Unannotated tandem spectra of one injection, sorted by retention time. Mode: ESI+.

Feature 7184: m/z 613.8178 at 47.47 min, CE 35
Ion m/z, RelativeIntensity
208.7947, 51
283.0477, 24
451.1230, 46
491.1319, 60
533.8966, 23
542.2974, 36
554.9584, 100
573.8417, 23
575.6588, 51
581.4079, 48
595.0870, 64
595.9902, 15
605.3741, 11

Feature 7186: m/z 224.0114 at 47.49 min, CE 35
Ion m/z, RelativeIntensity
182.8611, 100
200.9086, 4
206.2541, 5
207.0582, 25

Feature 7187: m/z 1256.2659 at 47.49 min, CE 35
Ion m/z, RelativeIntensity
457.4420, 19
1200.6696, 100

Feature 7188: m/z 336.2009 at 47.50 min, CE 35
Ion m/z, RelativeIntensity
114.8382, 7
157.0112, 6
168.9447, 6
195.0038, 5
200.8089, 22
251.1534, 4
255.8100, 26
260.8713, 13
269.2988, 22
286.1524, 7
287.1810, 12
295.3515, 15
301.0303, 37
305.1615, 13
308.7791, 9
318.1943, 65
319.0070, 100

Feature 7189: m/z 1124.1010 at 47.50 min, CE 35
Ion m/z, RelativeIntensity
438.1254, 34
779.0570, 100
828.1125, 33
886.4838, 24
892.4224, 29
990.9885, 35

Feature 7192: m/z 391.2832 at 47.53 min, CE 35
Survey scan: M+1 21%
Ion m/z, RelativeIntensity
149.0355, 80
150.0312, 100
165.0168, 5
166.9202, 44
168.0909, 9
172.9755, 9
175.1215, 5
186.9171, 20
209.1696, 10
215.2236, 8
217.0265, 13
260.7169, 45
262.8842, 4
265.9565, 8
280.1330, 49
280.9768, 6
290.3591, 11
300.8577, 12
308.9638, 4
325.2088, 10
326.9543, 4
329.0706, 16
338.6895, 8
339.3458, 7
342.9203, 6
346.1417, 4
346.9326, 7
347.8977, 11
350.8011, 20
356.8326, 23
361.3156, 22
374.2614, 47

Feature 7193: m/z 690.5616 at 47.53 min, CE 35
Ion m/z, RelativeIntensity
356.0775, 20
635.6804, 48
646.1808, 52
652.0696, 15
662.3638, 100
672.2294, 89

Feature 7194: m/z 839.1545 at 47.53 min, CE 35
Ion m/z, RelativeIntensity
347.8556, 9
717.0217, 48
797.4289, 12
810.6223, 100
820.7754, 39
830.3671, 72

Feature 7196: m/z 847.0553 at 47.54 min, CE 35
Ion m/z, RelativeIntensity
290.2781, 42
618.4039, 11
631.4599, 17
658.5301, 42
708.9968, 16
786.0618, 7
791.7505, 75
800.9423, 100
811.0790, 48
822.6212, 14
837.2339, 85
838.9787, 85
845.1607, 10

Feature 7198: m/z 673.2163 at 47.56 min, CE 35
Ion m/z, RelativeIntensity
206.9554, 10
442.7881, 10
475.6525, 21
541.2297, 15
561.6168, 55
581.0956, 77
586.1682, 80
600.8036, 22
607.9295, 32
613.1740, 27
617.0753, 73
631.0658, 18
645.1415, 52
655.4383, 100

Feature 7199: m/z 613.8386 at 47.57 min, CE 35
Ion m/z, RelativeIntensity
185.0282, 54
233.0058, 59
322.2048, 9
337.0954, 21
441.7486, 10
525.7445, 16
581.6350, 37
590.4270, 100
593.1914, 22
595.4998, 53
601.7314, 8

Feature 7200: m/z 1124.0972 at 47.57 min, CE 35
Ion m/z, RelativeIntensity
599.5671, 23
1061.8911, 49
1106.4617, 100

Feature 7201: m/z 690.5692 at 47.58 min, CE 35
Ion m/z, RelativeIntensity
564.2975, 100
575.9883, 73
604.2966, 11
612.5679, 58
622.2635, 12
628.5598, 44
631.0240, 93
643.9136, 32
672.8541, 60
680.6801, 36

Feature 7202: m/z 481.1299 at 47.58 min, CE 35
Ion m/z, RelativeIntensity
195.0791, 38
199.1023, 15
219.0717, 7
221.1759, 88
239.1934, 16
243.0168, 29
265.2828, 26
281.1087, 15
282.8633, 8
308.9671, 20
310.2203, 65
311.2791, 8
318.8886, 6
338.8104, 13
348.7694, 16
351.1104, 31
353.3885, 44
369.0972, 36
378.1613, 19
383.1834, 25
388.9844, 12
417.1540, 17
423.9142, 20
424.9549, 16
437.4724, 37
439.8301, 65
449.4752, 6
458.8105, 23
461.0123, 10
462.1159, 31
463.3096, 6
467.5079, 100
472.3002, 44

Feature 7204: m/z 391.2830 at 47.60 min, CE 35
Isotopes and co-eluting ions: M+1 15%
Ion m/z, RelativeIntensity
147.0339, 8
149.0206, 100
150.0524, 45
167.8756, 11
170.9833, 6
193.1795, 6
233.0320, 12
253.8688, 5
266.2921, 9
279.0078, 26
280.0786, 40
319.3634, 7
349.1740, 4
350.4141, 4
360.6751, 16
374.0895, 7
375.2483, 4

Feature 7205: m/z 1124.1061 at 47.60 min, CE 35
Ion m/z, RelativeIntensity
799.8065, 100
1095.3425, 19

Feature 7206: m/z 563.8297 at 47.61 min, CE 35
Ion m/z, RelativeIntensity
176.9927, 8
220.9909, 7
233.1138, 6
237.8877, 11
271.1894, 3
287.2768, 7
329.1436, 5
382.7122, 23
394.3856, 8
477.1207, 13
500.1511, 13
508.5035, 21
512.6555, 13
517.2757, 7
518.5410, 29
527.2635, 20
527.9443, 16
536.9189, 14
537.7070, 3
544.9794, 3
546.1633, 100
547.6950, 22

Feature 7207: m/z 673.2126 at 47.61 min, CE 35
Ion m/z, RelativeIntensity
267.8353, 100
427.3098, 40
493.1940, 24
521.8687, 14
526.3702, 35
558.7411, 52
575.6356, 9
590.8391, 71
614.4982, 30
629.2219, 57
654.5071, 38
655.4705, 91
668.0750, 40

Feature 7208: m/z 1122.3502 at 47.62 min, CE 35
Ion m/z, RelativeIntensity
321.9531, 4
720.6436, 6
758.0236, 10
767.2776, 11
779.0991, 7
878.1738, 9
890.2102, 36
891.4189, 16
970.0848, 6
971.1980, 14
990.1465, 100
991.1976, 18
1084.8849, 4

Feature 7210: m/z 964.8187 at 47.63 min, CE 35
Ion m/z, RelativeIntensity
502.0297, 33
692.3541, 95
924.1827, 100
948.7037, 35

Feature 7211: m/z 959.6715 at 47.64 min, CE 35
Ion m/z, RelativeIntensity
439.3026, 29
528.4312, 54
667.0421, 100
900.6138, 70

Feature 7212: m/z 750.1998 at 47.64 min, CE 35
Ion m/z, RelativeIntensity
409.2450, 35
577.2281, 4
715.2763, 18
731.3998, 16
732.3918, 100
733.2582, 15
737.9100, 9
739.7780, 6
741.3569, 14

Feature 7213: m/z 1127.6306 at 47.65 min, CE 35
Ion m/z, RelativeIntensity
377.5331, 100
600.4457, 53

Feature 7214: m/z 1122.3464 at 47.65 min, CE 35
Ion m/z, RelativeIntensity
439.8642, 7
534.3470, 5
778.0177, 17
779.0535, 13
790.3135, 4
869.8263, 6
878.2783, 18
890.1523, 40
990.0317, 100
991.0516, 19

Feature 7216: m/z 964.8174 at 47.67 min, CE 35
Ion m/z, RelativeIntensity
299.7464, 100

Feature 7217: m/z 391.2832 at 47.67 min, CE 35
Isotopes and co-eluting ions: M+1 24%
Ion m/z, RelativeIntensity
119.1352, 7
131.9982, 19
148.8881, 100
150.0061, 70
166.9153, 70
168.0058, 12
254.8921, 11
259.2465, 3
260.1225, 16
261.0555, 60
261.9454, 13
271.0584, 6
278.8720, 41
279.8263, 99
304.0330, 10
329.1628, 54
333.8286, 3
338.9894, 33
342.1988, 10
342.8823, 5
346.2997, 7
347.1009, 15
349.0858, 6
356.8399, 35
362.8072, 22
374.0378, 65
374.9800, 11

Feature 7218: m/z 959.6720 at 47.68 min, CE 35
Ion m/z, RelativeIntensity
344.9983, 51
485.2540, 9
495.2892, 17
706.4985, 44
887.7762, 73
910.3316, 16
928.2455, 100
933.7546, 44
935.8696, 12
939.7722, 35

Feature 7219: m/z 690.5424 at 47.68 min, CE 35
Ion m/z, RelativeIntensity
401.9736, 37
417.2570, 26
470.3633, 11
539.2990, 24
573.4897, 38
583.8341, 100
634.9847, 16
641.5158, 55
647.0121, 11
653.6140, 15
661.2018, 10
666.5942, 56
671.7587, 23
677.3147, 27

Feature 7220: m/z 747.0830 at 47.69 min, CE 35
Ion m/z, RelativeIntensity
532.2629, 87
541.0877, 17
565.7280, 47
570.8661, 24
574.4713, 100
581.1442, 18
636.7526, 24
665.5800, 17
687.1547, 73
702.6874, 95
710.7420, 20
718.2639, 78
729.2176, 37

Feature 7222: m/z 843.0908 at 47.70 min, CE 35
Ion m/z, RelativeIntensity
638.3501, 12
725.3633, 19
744.9858, 10
768.7483, 100
789.0856, 12
805.9621, 47

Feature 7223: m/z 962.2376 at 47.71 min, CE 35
Ion m/z, RelativeIntensity
333.1458, 71
449.0032, 45
477.1243, 39
905.1010, 32
917.0965, 100
928.5735, 69
944.1148, 90
944.8120, 20

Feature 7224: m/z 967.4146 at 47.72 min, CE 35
Ion m/z, RelativeIntensity
798.4488, 52
860.8429, 13
879.3818, 20
910.6105, 38
921.4725, 16
929.4039, 100
943.2646, 41

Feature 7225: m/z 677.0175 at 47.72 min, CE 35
Ion m/z, RelativeIntensity
242.1280, 27
525.6265, 100
577.0551, 76
614.1064, 42
640.7646, 12
658.8036, 36

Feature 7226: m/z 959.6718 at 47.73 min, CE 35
Ion m/z, RelativeIntensity
314.1372, 28
325.3396, 66
600.8715, 34
766.5491, 17
769.1126, 31
832.6662, 7
917.5053, 100
922.2115, 9
942.0025, 23

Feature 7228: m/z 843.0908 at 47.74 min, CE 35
Ion m/z, RelativeIntensity
670.5190, 74
819.9376, 47
836.2752, 100

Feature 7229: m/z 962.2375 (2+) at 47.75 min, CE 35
Ion m/z, RelativeIntensity
782.2645, 36
805.5875, 25
852.6469, 49
919.8118, 9
924.8430, 73
1334.0293, 52
1610.2775, 8
1671.1630, 6
1697.3422, 18
1740.0922, 21
1760.1750, 6
1786.2917, 10
1789.0905, 11
1804.1615, 76
1822.1764, 41
1834.8054, 46
1852.2209, 9
1857.5861, 14
1861.0985, 20
1873.7592, 17
1877.7291, 17
1879.7161, 8
1885.3026, 22
1887.2130, 100
1894.8615, 29
1898.8870, 14
1899.7263, 30
1902.2635, 14
1908.1887, 15
1912.2615, 30
1917.8484, 10
1920.3137, 11
1924.4084, 14

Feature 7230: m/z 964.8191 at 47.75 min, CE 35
Ion m/z, RelativeIntensity
810.1065, 100
817.0858, 69
940.3523, 39

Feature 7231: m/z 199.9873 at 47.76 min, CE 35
Ion m/z, RelativeIntensity
98.0523, 4
158.9462, 100
178.9895, 6
182.1904, 5
191.1174, 3

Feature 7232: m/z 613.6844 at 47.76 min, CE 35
Ion m/z, RelativeIntensity
352.8800, 19
456.0527, 48
465.0369, 29
466.2449, 72
482.1230, 82
492.9899, 26
531.7087, 11
550.6145, 30
559.9982, 35
596.0248, 30
596.6907, 100

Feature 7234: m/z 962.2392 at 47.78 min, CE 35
Ion m/z, RelativeIntensity
518.5292, 13
672.0833, 96
675.9114, 20
787.8663, 28
880.2973, 56
925.9490, 16
943.2814, 37
950.0829, 100

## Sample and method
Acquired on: LTQ-FT (Thermo Fisher Scientific)
Run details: a blank or control run
Study: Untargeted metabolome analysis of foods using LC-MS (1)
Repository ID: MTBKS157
